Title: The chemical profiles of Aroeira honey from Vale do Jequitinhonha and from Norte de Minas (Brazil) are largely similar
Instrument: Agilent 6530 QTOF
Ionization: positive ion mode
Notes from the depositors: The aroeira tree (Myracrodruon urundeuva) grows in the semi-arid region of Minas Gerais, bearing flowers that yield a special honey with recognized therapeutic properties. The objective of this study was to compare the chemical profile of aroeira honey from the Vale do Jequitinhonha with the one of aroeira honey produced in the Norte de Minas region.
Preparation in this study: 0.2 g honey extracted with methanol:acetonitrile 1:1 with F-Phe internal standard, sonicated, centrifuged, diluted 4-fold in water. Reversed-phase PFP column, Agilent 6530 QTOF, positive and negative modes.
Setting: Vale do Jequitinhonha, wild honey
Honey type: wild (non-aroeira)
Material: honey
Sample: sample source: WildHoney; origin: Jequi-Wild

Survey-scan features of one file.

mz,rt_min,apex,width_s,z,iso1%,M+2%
170.998,10.43,1.0e3,4,-,-,-
309.127,10.44,1.6e3,4,-,-,-
134.894,10.44,1.2e3,16,-,-,-
403.136,10.44,1.0e3,9,-,-,-
121.101,10.45,3.0e3,10,-,-,-
356.179,10.45,2.3e3,8,-,-,-
520.334,10.45,2.0e3,4,-,-,-
287.112,10.45,1.4e3,7,-,-,-
257.135,10.45,1.3e3,5,-,-,-
137.060,10.45,1.3e3,3,-,-,-
467.142,10.45,1.1e3,11,-,-,-
131.085,10.45,9.8e2,10,-,-,-
153.139,10.45,9.6e2,7,-,-,-
235.027,10.46,2.3e3,5,-,-,-
371.156,10.46,2.2e3,4,-,-,-
197.071,10.46,2.0e3,4,-,-,-
179.056,10.46,1.7e3,2,-,-,-
458.146,10.46,1.0e3,6,-,-,-
309.101,10.47,2.9e3,3,-,-,-
387.133,10.47,2.2e3,3,-,-,-
219.060,10.47,2.2e3,7,-,-,-
373.148,10.47,2.1e3,6,-,-,-
229.016,10.47,2.0e3,7,-,-,-
328.144,10.47,1.8e3,4,-,-,-
124.991,10.47,1.8e3,6,-,-,-
313.169,10.47,1.3e3,6,-,-,-
225.111,10.47,1.0e3,7,-,-,-
109.102,10.48,3.8e3,21,-,-,-
195.033,10.48,3.1e3,8,-,-,-
312.167,10.48,2.2e3,5,-,-,-
100.957,10.48,2.1e3,15,-,-,-
211.006,10.48,2.0e3,4,-,-,-
315.157,10.48,1.9e3,9,-,-,-
151.076,10.48,1.8e3,7,-,-,-
343.173,10.48,1.8e3,4,-,-,-
138.091,10.48,1.7e3,8,-,-,-
388.132,10.48,1.4e3,28,-,-,-
165.090,10.48,1.3e3,2,-,-,-
407.224,10.48,1.2e3,3,-,-,-
309.131,10.48,1.2e3,3,-,-,-
124.119,10.48,1.2e3,4,-,-,-
279.070,10.48,9.9e2,4,-,-,-
145.102,10.49,1.8e3,6,-,-,-
304.189,10.49,1.7e3,7,-,-,-
139.007,10.49,1.4e3,16,-,-,-
293.123,10.49,1.3e3,5,-,-,-
141.959,10.49,1.2e3,19,-,-,-
147.117,10.50,3.2e3,6,-,-,-
362.148,10.50,1.9e3,4,1,39,-
287.115,10.50,1.5e3,4,-,-,-
161.058,10.50,1.3e3,10,-,-,-
307.113,10.50,1.3e3,11,-,-,-
245.079,10.50,1.1e3,10,-,-,-
135.081,10.50,1.0e3,6,-,-,-
133.064,10.51,1.5e3,13,-,-,-
305.157,10.51,1.3e3,7,-,-,-
391.179,10.51,1.1e3,4,-,-,-
238.092,10.51,1.0e3,6,-,-,-
125.061,10.51,1.3e3,7,-,-,-
539.265,10.51,1.0e3,4,-,-,-
200.060,10.52,2.2e3,13,-,-,-
377.217,10.52,1.1e3,6,-,-,-
342.191,10.53,3.8e3,5,-,-,-
387.164,10.53,2.9e3,6,-,-,-
449.179,10.53,1.6e3,4,-,-,-
219.064,10.53,1.0e3,4,-,-,-
393.205,10.53,9.5e2,4,-,-,-
197.050,10.54,3.2e3,6,1,18,-
399.143,10.54,1.6e3,10,-,-,-
199.062,10.54,1.6e3,5,-,-,-
137.964,10.54,1.4e3,10,-,-,-
219.100,10.54,1.2e3,8,-,-,-
184.081,10.54,1.2e3,6,-,-,-
517.223,10.54,1.1e3,3,-,-,-
197.117,10.55,1.9e3,4,-,-,-
167.035,10.55,1.5e3,14,-,-,-
318.162,10.55,1.3e3,3,-,-,-
365.180,10.55,1.3e3,5,-,-,-
170.997,10.55,1.2e3,16,-,-,-
128.143,10.55,1.0e3,3,-,-,-
351.180,10.56,2.8e3,5,-,-,-
139.112,10.56,2.3e3,6,-,-,-
303.176,10.56,1.9e3,12,-,-,-
261.128,10.56,1.6e3,11,-,-,-
297.243,10.56,1.3e3,6,-,-,-
289.128,10.56,1.2e3,9,-,-,-
144.104,10.56,9.6e2,7,-,-,-
388.164,10.56,9.6e2,4,-,-,-
241.142,10.56,3.6e3,6,-,-,-
418.245,10.56,3.2e3,4,-,-,-
427.151,10.56,2.4e3,5,-,-,-
487.214,10.56,2.1e3,5,-,-,-
426.160,10.56,1.6e3,6,-,-,-
112.955,10.56,1.4e3,5,-,-,-
404.228,10.56,1.3e3,3,-,-,-
125.096,10.56,1.2e3,13,-,-,-
122.129,10.56,1.1e3,5,-,-,-
242.149,10.56,1.0e3,7,-,-,-
471.157,10.56,9.6e2,8,-,-,-
311.104,10.57,4.0e3,4,-,-,-
